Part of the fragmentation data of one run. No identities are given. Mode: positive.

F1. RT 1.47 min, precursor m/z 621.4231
74.0970 100
147.1856 10
183.1623 53
185.1593 12

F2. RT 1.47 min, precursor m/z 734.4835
57.0706 2
74.0970 100
75.1002 3
147.1856 12
183.1623 48
185.1593 51
294.2236 4
405.2880 2

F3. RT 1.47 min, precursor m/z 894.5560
74.0971 87
147.1855 18
183.1358 2
183.1624 100
184.1655 3
185.1594 35
292.2272 7
294.2252 6
303.3327 5
401.2929 16
403.2913 26
405.2874 5

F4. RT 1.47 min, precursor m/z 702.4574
55.0543 3
74.0971 100
147.1855 11
183.1624 86
185.1597 16
224.7593 6
292.2291 3
305.2104 3
589.5773 3

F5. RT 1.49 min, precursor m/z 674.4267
74.0971 100
147.1857 14
183.1624 76
185.1592 15
292.2272 5
294.2253 3
303.3194 4
359.2314 2

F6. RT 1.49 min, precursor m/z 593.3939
74.0971 100
91.0551 5
113.8796 3
125.0021 3
147.1854 11
158.8239 3
183.1625 50
185.1589 13
197.1071 3
215.1154 4
243.1130 4
269.0374 7
305.0131 12
315.0452 5
333.0085 7
341.0608 6
351.0204 3

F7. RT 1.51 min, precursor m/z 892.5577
74.0970 65
147.1856 14
183.1623 100
185.1592 14
292.2285 8
294.2247 3
401.2938 21
403.2903 13

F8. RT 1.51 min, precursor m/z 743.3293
74.0970 3
187.1226 8
215.1182 14
243.1136 8
295.0562 8
303.3314 3
323.0500 2
340.0667 4
341.0613 100
341.1104 3
360.1383 4
501.2172 5
505.1907 8
533.0966 3
533.1874 56

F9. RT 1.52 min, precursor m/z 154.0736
70.0658 90
98.0480 5
98.0601 2
108.0813 2
112.0270 9
112.0954 2
125.0713 3
125.1157 7
126.0788 9
126.0914 2
127.1312 4
137.0708 5
154.0737 100

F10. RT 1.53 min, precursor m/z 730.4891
74.0971 100
147.1857 13
183.1624 83
185.1593 17
292.2284 4
401.2950 3
403.2916 2
520.1868 3

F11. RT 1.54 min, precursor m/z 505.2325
84.9603 66
102.9707 9
120.0808 2
267.1012 7
285.1120 39
295.0962 11
299.0428 3
303.1227 31
313.0649 3
313.1070 100
331.1175 47
336.1239 7

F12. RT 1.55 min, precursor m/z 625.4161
74.0971 100
75.1001 4
147.1858 9
183.1623 24
184.1653 2
185.1593 33

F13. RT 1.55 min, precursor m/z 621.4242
74.0971 100
147.1858 10
183.1624 54
185.1595 14

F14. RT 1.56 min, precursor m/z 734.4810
74.0971 100
147.1857 16
183.1625 52
184.1654 3
185.1594 53
220.0679 3
294.2263 4

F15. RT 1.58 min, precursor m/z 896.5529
74.0971 100
118.0766 3
147.1858 18
183.1625 90
185.1595 51
292.2289 6
294.2259 7
401.2939 10
403.2913 25
405.2888 11
594.9349 3
609.9442 3

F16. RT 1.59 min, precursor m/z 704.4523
74.0971 100
80.8915 5
147.1856 11
157.9577 4
183.1624 74
185.1598 40
232.9511 5
303.3280 14
312.0058 5
357.9166 6
588.8994 5

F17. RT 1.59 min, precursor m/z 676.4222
69.9053 4
74.0971 100
138.0279 4
147.1853 16
183.1626 72
185.1597 34
309.0229 4

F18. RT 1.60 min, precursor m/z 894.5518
74.0971 87
75.1006 2
147.1859 19
158.9617 2
183.1624 100
184.1659 2
185.1592 33
246.2365 2
292.2284 5
294.2246 5
303.3172 3
401.2924 15
403.2919 25
404.2924 2
405.2888 5
436.8904 2
499.1627 2
533.7850 2

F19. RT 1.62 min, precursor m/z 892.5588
74.0971 69
147.1857 12
183.1624 100
185.1597 14
221.8526 2
292.2281 9
294.2234 3
401.2936 23
403.2910 14

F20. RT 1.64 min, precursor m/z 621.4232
74.0971 100
147.1856 9
183.1624 50
185.1594 12

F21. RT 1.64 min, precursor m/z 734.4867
74.0971 100
75.1003 3
147.1857 13
183.1624 54
184.1652 3
185.1594 52
294.2253 4

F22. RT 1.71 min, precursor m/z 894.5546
74.0971 93
147.1856 18
174.2207 2
183.1624 100
185.1595 33
229.8347 3
270.2354 3
292.2292 6
294.2244 5
321.0228 3
347.9292 3
401.2946 15
403.2910 21
405.2896 6
420.1537 2

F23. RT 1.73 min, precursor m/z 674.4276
74.0971 100
137.0564 4
147.1861 13
183.1621 93
185.1595 16
193.0563 5
255.8008 4
516.2065 4
620.6878 5

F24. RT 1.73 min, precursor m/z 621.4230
74.0971 100
147.1857 8
183.1624 47
185.1594 11

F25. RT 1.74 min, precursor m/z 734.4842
74.0971 100
75.1004 2
147.1856 14
183.1624 58
184.1655 4
185.1593 55
294.2242 3
403.2879 2

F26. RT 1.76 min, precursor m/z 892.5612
74.0971 73
147.1855 15
183.1624 100
185.1590 14
292.2280 11
294.2228 3
401.2938 23
403.2917 16

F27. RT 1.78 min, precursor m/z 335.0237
70.0659 2
121.0649 2
243.9691 2
261.9802 15
271.0529 6
299.0475 5
317.0582 100
335.0244 68

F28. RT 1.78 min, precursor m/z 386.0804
70.0657 4
91.0549 2
264.1017 14
267.0060 4
268.9856 2
271.0515 4
299.0471 10
301.0602 15
317.0582 100
345.0535 18

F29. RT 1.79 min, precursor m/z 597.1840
74.0971 4
185.1593 2
288.0704 2
307.0568 2
325.0659 10
327.0803 4
343.0769 100
353.0616 8
371.0716 29
394.0875 2
569.1874 12

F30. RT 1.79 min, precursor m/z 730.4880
74.0971 100
147.1856 15
183.1624 90
185.1593 18
292.2278 4
294.2239 3
401.2944 2
403.2890 2

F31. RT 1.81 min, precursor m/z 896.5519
74.0971 100
147.1854 20
183.1624 92
184.1660 4
185.1593 59
291.0462 3
292.2273 5
294.2246 8
401.2921 8
403.2908 28
405.2880 14
461.9590 3
514.3491 3
591.2664 3

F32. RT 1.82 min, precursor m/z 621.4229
74.0971 100
147.1856 9
183.1623 50
185.1593 12

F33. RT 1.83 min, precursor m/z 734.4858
74.0970 100
75.1003 2
147.1858 11
183.1623 51
184.1659 4
185.1594 48
217.2295 8
294.2248 4
403.2906 2

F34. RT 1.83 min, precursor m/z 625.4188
74.0970 100
75.1003 4
147.1858 9
183.1625 29
184.1655 3
185.1594 37
223.8479 3

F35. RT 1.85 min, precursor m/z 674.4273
58.9996 2
74.0971 100
84.0185 3
147.1854 17
183.1622 81
185.1590 15
292.2260 4
421.3028 3

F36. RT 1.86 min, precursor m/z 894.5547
74.0970 81
147.1857 16
183.1623 100
184.1663 3
185.1593 32
224.8993 3
292.2278 6
294.2253 5
401.2937 15
403.2909 24
405.2877 5

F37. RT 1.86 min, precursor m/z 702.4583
74.0970 100
147.1856 17
183.1623 100
185.1590 16
186.0627 4
220.7598 12
523.3611 4

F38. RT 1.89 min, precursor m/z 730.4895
74.0971 100
147.1857 13
183.1624 94
185.1594 18
292.2277 5
294.2244 3
401.2948 3
403.2921 3

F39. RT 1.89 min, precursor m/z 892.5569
74.0971 69
147.1856 15
183.1623 100
185.1596 11
190.0729 2
292.2274 8
294.2250 3
401.2469 2
401.2943 25
403.2919 12
549.6959 3
837.8199 2
887.3447 2

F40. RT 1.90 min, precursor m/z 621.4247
74.0971 100
147.1858 10
183.1624 53
185.1592 13

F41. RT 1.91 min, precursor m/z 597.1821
325.0670 2
327.0829 2
343.0768 100
353.0610 16
371.0724 6
569.1881 12

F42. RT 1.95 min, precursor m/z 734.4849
74.0970 100
147.1856 14
183.1623 49
184.1656 3
185.1593 46
294.2255 4
403.2929 2

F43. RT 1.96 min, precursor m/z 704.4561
74.0971 100
139.1293 4
147.1853 11
166.1331 4
171.1247 5
183.1624 84
185.1596 35
217.2275 43
274.3116 4
294.2246 5
303.3409 8
554.6482 5

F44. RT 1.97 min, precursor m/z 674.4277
74.0971 100
140.8786 3
147.1855 14
183.1623 81
185.1589 13
294.2218 4
438.2095 3
458.2711 3
515.5391 3
569.8582 3

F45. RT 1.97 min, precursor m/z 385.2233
57.0706 10
70.0659 4
74.0971 100
167.0812 12
275.0595 3
285.0903 4
321.0658 17
339.0785 4

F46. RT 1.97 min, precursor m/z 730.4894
74.0971 100
147.1857 13
183.1624 86
185.1594 17
292.2281 4
401.2930 2

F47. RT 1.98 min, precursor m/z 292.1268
57.0704 3
70.0654 2
74.0971 68
75.1011 2
105.0703 17
109.0371 8
160.0497 2
161.0533 4
163.0864 2
178.0844 10
201.0523 3
264.1502 12
274.0959 4
292.1252 100

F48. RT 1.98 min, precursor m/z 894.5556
74.0971 80
147.1857 19
183.1624 100
185.1594 33
221.8465 3
221.8666 3
227.0564 2
292.2285 3
294.2260 5
401.2944 16
403.2900 22
405.2901 5

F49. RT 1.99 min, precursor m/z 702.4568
65.0733 4
74.0971 100
147.1854 15
164.0725 5
183.1622 91
185.1594 22
292.2258 5
303.3247 8
322.3414 4

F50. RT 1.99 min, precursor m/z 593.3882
74.0970 100
78.0250 5
147.1855 8
183.1622 49
185.1590 9
205.8976 5
219.1734 23
303.3166 6
324.1158 5
584.0600 5

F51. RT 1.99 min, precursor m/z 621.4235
74.0970 100
147.1858 10
183.1624 51
185.1593 13

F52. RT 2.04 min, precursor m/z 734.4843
74.0971 100
75.1003 2
147.1855 13
183.1624 51
184.1651 3
185.1594 47
186.1630 2
294.2255 4

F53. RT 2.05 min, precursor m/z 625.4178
74.0971 100
75.1004 3
147.1858 9
183.1625 22
184.1654 3
185.1593 35

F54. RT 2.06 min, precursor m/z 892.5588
74.0971 70
147.1858 14
183.1624 100
185.1592 14
292.2285 9
401.2943 24
403.2899 14

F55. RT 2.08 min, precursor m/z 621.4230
74.0970 100
147.1856 9
183.1623 49
185.1594 12
356.0694 2

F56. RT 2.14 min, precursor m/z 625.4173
74.0971 100
75.1001 2
147.1857 9
183.1624 25
184.1663 2
185.1593 37
303.3088 2
303.3444 3

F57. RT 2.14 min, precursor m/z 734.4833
74.0970 100
75.1002 3
147.1855 15
183.1623 54
184.1664 4
185.1593 49
294.2244 3

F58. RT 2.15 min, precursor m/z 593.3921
74.0971 100
147.1855 8
183.1622 64
185.1590 13
254.8505 5
319.3197 4
319.3665 6
429.2876 4
438.4261 4
552.0282 5

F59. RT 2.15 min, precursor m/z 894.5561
74.0971 80
147.1857 14
183.1623 100
184.1653 3
185.1593 35
292.2285 7
294.2248 7
401.2930 16
403.2912 19
405.2861 5

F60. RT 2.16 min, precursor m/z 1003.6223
74.0970 56
147.1860 9
183.1623 100
185.1595 29
303.3096 5
303.3423 8
343.3580 4
401.2937 21
403.2907 33

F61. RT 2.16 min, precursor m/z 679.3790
74.0970 75
96.0787 9
132.0553 100
134.0522 21
147.1854 6
183.1625 21
185.1594 11
205.1449 17
241.1207 13
243.1176 6
350.1888 7
352.1849 8
369.8170 4
429.0672 3
545.7352 3

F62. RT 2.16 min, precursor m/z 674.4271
74.0971 100
147.1859 15
183.1624 97
185.1595 21
220.0647 12
304.1769 4
428.1480 5
505.5397 4
514.2135 3

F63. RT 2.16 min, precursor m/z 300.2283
57.0707 9
70.0657 6
74.0971 100
91.0547 4
116.9663 8
191.0179 14
193.1345 4
197.1076 3
206.0442 4
208.0868 9
220.7843 7
222.1025 14
235.0077 6
236.1182 6
241.0976 4
259.1072 5
264.1133 13
282.1238 11

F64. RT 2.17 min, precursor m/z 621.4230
74.0970 100
147.1856 10
183.1623 51
185.1594 12

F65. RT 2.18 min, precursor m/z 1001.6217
74.0971 44
147.1854 23
183.1627 100
185.1593 13
223.2723 5
292.2277 6
380.3993 6
401.2934 31
403.2909 21
484.6694 7

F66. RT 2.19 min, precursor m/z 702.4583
74.0971 100
147.1853 12
155.1311 5
183.1624 93
185.1591 17
270.1321 4
303.3015 5
303.3395 9
573.2141 5

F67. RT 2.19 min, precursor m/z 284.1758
130.0653 4
225.1021 12
243.1127 100
284.1753 14

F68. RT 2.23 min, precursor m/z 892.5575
74.0971 70
147.1859 12
183.1352 2
183.1624 100
185.1591 12
292.2278 8
401.2935 24
403.2915 14

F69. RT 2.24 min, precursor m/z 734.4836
74.0971 100
75.1003 3
147.1856 13
183.1624 48
184.1642 3
185.1594 50
217.2375 7
294.2242 4
403.2914 2
405.2830 2

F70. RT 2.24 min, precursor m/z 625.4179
74.0971 100
75.1003 2
147.1859 10
183.1623 23
185.1592 34
219.2106 6

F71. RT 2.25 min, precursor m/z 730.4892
74.0971 100
147.1857 14
183.1624 88
185.1593 18
292.2289 5
294.2260 3
401.2933 2
403.2919 2

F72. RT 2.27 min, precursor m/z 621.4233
74.0970 100
147.1856 10
183.1623 50
185.1594 14

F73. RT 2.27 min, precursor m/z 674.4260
59.0650 3
74.0971 100
147.1856 13
151.8615 4
167.9668 4
183.1624 81
185.1583 14
218.0433 20
292.2278 4
300.1517 3
303.3140 5
303.3484 4
403.2887 4
494.2035 3
606.9225 3

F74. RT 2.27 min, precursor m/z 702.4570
74.0971 100
129.9273 4
144.8979 3
147.1853 11
175.0391 4
183.1624 89
185.1591 14
292.2279 5
303.3285 11
511.5095 4
642.5509 4

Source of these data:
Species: Bacillus subtilis
Study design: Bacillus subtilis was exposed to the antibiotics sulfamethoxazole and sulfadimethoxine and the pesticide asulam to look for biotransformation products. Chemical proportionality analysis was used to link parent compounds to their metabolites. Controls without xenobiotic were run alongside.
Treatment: sulfadimethoxine
Title: ChemProp2-Xenobiotic Metabolism
Repository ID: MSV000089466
